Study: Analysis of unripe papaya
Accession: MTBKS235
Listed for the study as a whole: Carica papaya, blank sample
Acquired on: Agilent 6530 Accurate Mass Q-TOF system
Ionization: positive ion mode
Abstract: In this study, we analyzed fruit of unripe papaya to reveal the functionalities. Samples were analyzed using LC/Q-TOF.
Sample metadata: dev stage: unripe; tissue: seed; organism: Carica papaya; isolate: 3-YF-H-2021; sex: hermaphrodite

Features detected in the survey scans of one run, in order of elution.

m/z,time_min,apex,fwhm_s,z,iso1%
762.211,40.78,1.8e3,25,-,-
448.345,40.78,1.8e3,13,-,-
391.433,40.78,1.6e3,2,-,-
422.324,40.80,1.2e3,17,-,-
449.333,40.80,2.4e3,23,-,-
628.541,40.80,1.3e3,3,-,-
405.301,40.81,1.6e3,13,-,-
726.612,40.83,1.3e3,23,-,-
581.383,40.83,1.6e3,5,1,48
875.261,40.84,1.3e3,16,-,-
530.439,40.85,1.3e3,2,-,-
569.450,40.85,1.3e3,3,-,-
485.424,40.85,1.6e3,17,-,-
452.317,40.86,1.2e3,2,-,-
581.375,40.86,1.5e3,1,-,-
428.377,40.87,1.5e3,7,-,-
393.288,40.87,1.3e3,3,-,-
488.388,40.88,2.1e3,9,-,-
581.379,40.88,1.4e3,5,-,-
873.259,40.88,1.3e3,42,-,-
226.176,40.90,1.3e3,5,-,-
393.285,40.90,1.3e3,3,-,-
115.085,40.92,3.1e3,84,-,-
628.546,40.92,1.2e3,3,-,-
122.095,40.93,1.8e3,34,-,-
193.144,40.93,1.2e3,4,-,-
485.423,40.93,1.6e3,29,-,-
452.323,40.93,1.3e3,5,-,-
545.455,40.95,2.1e3,19,-,-
698.576,40.95,1.2e3,5,-,-
405.298,40.96,1.7e3,12,-,-
193.142,40.96,1.2e3,6,-,-
428.373,40.97,1.2e3,2,-,-
422.324,41.00,1.2e3,5,-,-
393.284,41.00,1.2e3,2,-,-
226.176,41.02,1.3e3,10,-,-
124.085,41.04,1.5e3,47,-,-
726.608,41.04,1.2e3,4,-,-
340.385,41.05,1.7e3,2,-,-
230.244,41.05,1.2e3,15,-,-
59.060,41.10,2.5e3,34,-,-
228.193,41.11,2.4e3,26,-,-
340.377,41.13,1.4e3,2,-,-
740.629,41.13,1.2e3,11,-,-
175.105,41.15,1.2e3,23,-,-
610.172,41.17,1.4e3,14,-,-
340.381,41.18,1.2e3,1,-,-
112.085,41.18,2.2e3,55,-,-
762.212,41.18,1.7e3,13,1,44
226.177,41.18,1.5e3,5,-,-
230.245,41.18,1.2e3,5,-,-
558.466,41.19,1.3e3,10,-,-
458.411,41.23,1.3e3,2,-,-
115.083,41.23,2.0e3,3,-,-
537.528,41.24,1.8e3,27,-,-
629.373,41.24,1.7e3,11,-,-
637.463,41.30,1.4e3,7,-,-
422.323,41.30,1.8e3,22,-,-
458.414,41.31,1.4e3,13,1,42
193.142,41.32,1.4e3,8,-,-
420.314,41.32,1.7e3,10,-,-
450.352,41.32,1.3e3,11,-,-
488.387,41.33,1.5e3,6,1,28
427.374,41.34,2.2e3,2,-,-
516.424,41.34,1.3e3,3,-,-
279.159,41.35,1.4e3,3,-,-
427.372,41.36,1.8e3,14,1,37
130.049,41.37,1.6e3,23,-,-
339.340,41.37,1.5e3,11,-,-
449.328,41.38,1.5e3,2,-,-
444.389,41.39,1.2e3,6,-,-
270.167,41.40,1.6e3,10,-,-
239.127,41.41,3.6e3,30,-,-
270.170,41.41,1.5e3,3,-,-
458.411,41.43,1.2e3,1,-,-
270.167,41.44,1.5e3,11,-,-
172.095,41.51,2.5e3,31,-,-
279.156,41.51,1.4e3,5,-,-
127.071,41.51,1.3e3,16,-,-
270.170,41.53,1.2e3,3,-,-
593.438,41.53,1.2e3,4,2,61
228.194,41.54,2.1e3,7,-,-
279.157,41.55,1.5e3,4,-,-
155.133,41.56,1.2e3,1,-,-
279.160,41.60,1.5e3,3,-,-
422.320,41.60,1.3e3,8,-,-
114.090,41.60,1.3e3,36,-,-
228.196,41.63,1.3e3,2,-,-
149.022,41.65,1.4e3,22,-,-
279.155,41.66,1.3e3,5,-,-
118.085,41.68,2.7e3,46,-,-
130.157,41.70,1.5e3,37,-,-
155.137,41.70,1.3e3,5,-,-
172.095,41.78,1.9e3,13,-,-
270.168,41.80,1.3e3,10,-,-
230.246,41.83,1.2e3,5,-,-
228.193,41.85,1.6e3,22,-,-
476.351,41.88,1.3e3,25,-,-
141.112,41.89,3.0e3,16,-,-
238.179,41.92,1.9e3,10,-,-
230.245,41.94,1.5e3,6,-,-
475.349,41.94,3.6e3,31,-,-
270.169,41.95,1.5e3,2,-,-
122.095,41.96,1.3e3,16,-,-
391.281,41.98,2.5e3,10,-,-
230.245,42.00,1.5e3,11,-,-
228.194,42.02,1.4e3,3,-,-
172.096,42.03,2.0e3,24,-,-
228.193,42.07,1.6e3,7,-,-
59.059,42.07,1.2e3,2,-,-
238.178,42.08,1.7e3,8,2,39
157.082,42.10,1.3e3,19,-,-
270.168,42.12,1.4e3,18,-,-
59.057,42.12,1.4e3,17,-,-
238.181,42.14,1.3e3,3,-,-
175.106,42.15,1.2e3,3,-,-
239.127,42.16,3.9e3,22,-,-
114.090,42.18,1.7e3,39,-,-
238.176,42.18,1.4e3,3,2,39
172.095,42.25,1.7e3,33,-,-
130.049,42.26,1.4e3,24,-,-
239.129,42.30,3.2e3,4,-,-
228.193,42.37,1.4e3,14,-,-
130.050,42.52,1.3e3,1,-,-
185.069,42.53,1.2e3,3,-,-
114.089,42.56,1.2e3,8,-,-
184.964,42.59,1.9e3,4,-,-
169.053,42.61,1.6e3,4,-,-
282.026,42.61,1.6e3,5,-,-
337.963,42.63,1.5e3,2,-,-
185.066,42.63,1.4e3,4,-,-
261.109,42.63,1.3e3,3,-,-
265.013,42.63,3.8e3,17,-,-
129.021,42.63,2.1e3,22,-,-
170.048,42.63,1.6e3,6,-,-
266.015,42.63,1.3e3,5,-,-
169.050,42.63,1.9e3,14,-,-
339.963,42.64,1.2e3,2,-,-
267.012,42.64,1.4e3,15,-,-
184.967,42.65,2.0e3,2,-,-
241.001,42.66,3.0e3,12,-,-
242.997,42.66,1.2e3,7,-,-
68.982,42.66,1.7e3,21,-,-
183.962,42.67,2.3e3,10,-,-
337.967,42.67,1.9e3,9,-,-
282.028,42.68,1.9e3,7,-,-
298.939,42.68,1.2e3,9,-,-
268.945,42.70,1.5e3,14,-,-
66.019,42.70,2.0e3,19,-,-
185.064,42.70,1.9e3,18,-,-
296.940,42.71,2.7e3,11,-,-
153.032,42.71,3.2e3,17,-,-
144.981,42.72,1.5e3,27,-,-
257.937,42.72,1.5e3,5,-,-
152.035,42.73,3.2e3,23,-,-
170.047,42.73,1.6e3,5,-,-
110.092,42.73,1.2e3,17,-,-
128.023,42.73,2.9e3,23,-,-
257.940,42.73,1.4e3,2,-,-
170.051,42.73,1.2e3,2,-,-
312.923,42.73,1.2e3,2,-,-
267.009,42.75,1.3e3,2,-,-
130.049,42.75,1.2e3,13,-,-
170.048,42.77,1.3e3,7,-,-
183.962,42.77,2.4e3,5,-,-
240.998,42.78,2.7e3,7,-,-
129.023,42.78,1.7e3,2,-,-
169.050,42.78,1.7e3,16,-,-
257.938,42.78,1.9e3,2,-,-
257.942,42.80,1.2e3,3,-,-
337.966,42.80,1.4e3,4,-,-
282.027,42.80,1.4e3,6,-,-
266.013,42.80,1.2e3,4,-,-
312.917,42.81,2.0e3,14,-,-
312.918,42.83,2.2e3,2,-,-
184.977,42.83,2.1e3,5,-,-
256.980,42.83,1.6e3,5,-,-
256.977,42.83,1.5e3,5,-,-
171.147,42.84,1.3e3,15,-,-
185.062,42.84,1.2e3,2,-,-
107.070,42.84,1.2e3,17,-,-
257.937,42.85,1.8e3,3,-,-
184.980,42.87,2.2e3,12,-,-
143.957,42.87,2.3e3,34,-,-
261.108,42.89,1.4e3,9,-,-
185.062,42.89,1.4e3,6,-,-
256.981,42.90,1.6e3,2,-,-
257.942,42.91,1.4e3,4,-,-
99.968,42.92,2.1e3,27,-,-
199.939,42.95,1.3e3,9,-,-
256.978,42.95,1.5e3,4,-,-
200.936,42.95,1.4e3,16,-,-
144.982,42.96,1.9e3,11,-,-
261.109,42.98,1.3e3,2,-,-
214.915,42.98,3.7e3,23,-,-
129.021,42.99,1.6e3,7,-,-
328.894,42.99,1.6e3,19,-,-
257.944,43.00,1.3e3,2,-,-
140.960,43.00,1.4e3,10,-,-
256.978,43.01,1.5e3,7,-,-
257.936,43.02,1.3e3,6,-,-
261.109,43.04,1.6e3,4,-,-
167.011,43.06,1.2e3,22,-,-
255.939,43.06,1.2e3,14,-,-
184.981,43.07,2.0e3,10,-,-
114.089,43.08,1.3e3,6,-,-
261.106,43.10,1.6e3,14,-,-
256.978,43.12,1.4e3,10,-,-
140.960,43.13,2.1e3,14,-,-
153.032,43.22,1.5e3,23,-,-
184.980,43.22,1.5e3,3,-,-
99.968,43.23,1.3e3,6,-,-
140.961,43.25,1.8e3,5,-,-
163.074,43.26,2.0e3,13,-,-
224.987,43.27,1.3e3,20,-,-
182.962,43.27,1.8e3,2,-,-
182.964,43.30,1.9e3,2,-,-
239.125,43.30,1.9e3,5,1,27
140.960,43.35,1.7e3,19,-,-
129.022,43.37,1.2e3,10,-,-
184.981,43.37,1.3e3,11,-,-
239.127,43.39,1.8e3,2,-,-
182.965,43.40,1.9e3,7,-,-
239.126,43.42,1.9e3,34,-,-
265.012,43.46,1.2e3,13,-,-
261.107,43.47,1.4e3,15,-,-
182.968,43.50,1.7e3,2,-,-
153.032,43.51,1.6e3,1,-,-
146.979,43.54,1.9e3,17,-,-
163.073,43.54,2.0e3,28,-,-
153.032,43.55,1.7e3,4,-,-
99.968,43.58,1.2e3,24,-,-
255.937,43.60,1.8e3,32,-,-
112.006,43.63,2.6e3,24,-,-
182.969,43.66,1.9e3,9,-,-
239.964,43.68,1.6e3,13,-,-
105.955,43.71,2.7e3,24,-,-
146.978,43.73,1.9e3,2,-,-
239.129,43.76,1.4e3,2,1,21
158.970,43.76,1.5e3,15,-,-
105.955,43.76,2.5e3,11,-,-
146.980,43.76,1.9e3,20,-,-
214.913,43.76,1.7e3,23,-,-
255.939,43.77,1.8e3,5,-,-
182.969,43.77,1.8e3,6,-,-
140.959,43.77,1.2e3,8,-,-
239.963,43.85,1.4e3,2,-,-
105.955,43.88,2.7e3,21,-,-
182.969,43.88,1.9e3,2,-,-
158.972,43.89,1.3e3,1,-,-
144.981,43.90,3.9e3,79,-,-
239.964,43.92,1.6e3,4,-,-
153.031,43.92,1.3e3,29,-,-
146.979,43.93,2.0e3,40,-,-
152.035,43.94,1.6e3,46,-,-
182.972,43.95,1.8e3,3,-,-
151.948,43.97,2.3e3,52,-,-
239.967,43.97,1.2e3,4,-,-
255.937,43.98,2.3e3,12,-,-
128.023,43.98,1.4e3,13,-,-
140.957,43.98,1.2e3,8,-,-
182.972,44.00,2.0e3,8,-,-
163.131,44.01,2.2e3,21,-,-
239.126,44.04,1.2e3,4,-,-
151.949,44.05,1.9e3,4,-,-
140.955,44.05,1.5e3,16,-,-
198.938,44.08,2.1e3,12,-,-
214.911,44.09,1.4e3,8,-,-
255.936,44.10,2.0e3,11,-,-
153.947,44.10,1.9e3,39,-,-
214.913,44.15,1.4e3,6,-,-
129.019,44.16,1.3e3,2,-,-
153.030,44.16,1.2e3,4,-,-
255.934,44.22,2.0e3,3,-,-
182.971,44.22,1.9e3,4,-,-
163.073,44.23,1.2e3,10,-,-
239.126,44.25,1.2e3,14,-,-
198.938,44.26,1.9e3,12,-,-
239.965,44.27,1.3e3,18,-,-
255.936,44.31,1.9e3,3,-,-
214.911,44.32,1.7e3,11,-,-
105.955,44.32,2.2e3,36,-,-
153.949,44.32,1.5e3,23,-,-
140.953,44.33,1.3e3,3,-,-
239.129,44.35,1.2e3,11,-,-
182.972,44.39,1.9e3,12,-,-
158.972,44.40,2.0e3,2,-,-
163.131,44.41,2.3e3,27,-,-
140.956,44.41,1.5e3,5,-,-
153.034,44.44,1.3e3,10,-,-
230.889,44.44,1.2e3,8,-,-
128.025,44.45,1.3e3,6,-,-
922.010,44.47,1.8e3,7,-,-
163.072,44.49,1.2e3,1,-,-
146.982,44.51,1.2e3,4,-,-
214.914,44.51,1.6e3,13,-,-
182.972,44.54,2.0e3,7,-,-
214.912,44.58,1.6e3,14,-,-
153.034,44.58,1.2e3,5,-,-
198.939,44.58,1.8e3,26,-,-
239.965,44.59,1.3e3,5,-,-
168.049,44.65,3.3e3,51,-,-
158.968,44.66,2.2e3,24,-,-
153.947,44.72,1.2e3,5,-,-
255.936,44.73,2.2e3,11,-,-
140.954,44.73,1.7e3,20,-,-
158.001,44.76,1.9e3,16,-,-
153.950,44.78,1.3e3,3,-,-
182.971,44.81,2.0e3,14,-,-
128.023,44.81,1.3e3,15,-,-
158.967,44.83,2.3e3,12,-,-
146.980,44.83,1.6e3,9,-,-
255.939,44.84,2.2e3,8,-,-
140.953,44.86,1.8e3,7,-,-
105.958,44.86,1.8e3,2,-,-
214.915,44.88,1.7e3,8,-,-
223.988,44.89,2.1e3,4,-,-
214.913,44.97,1.7e3,3,-,-
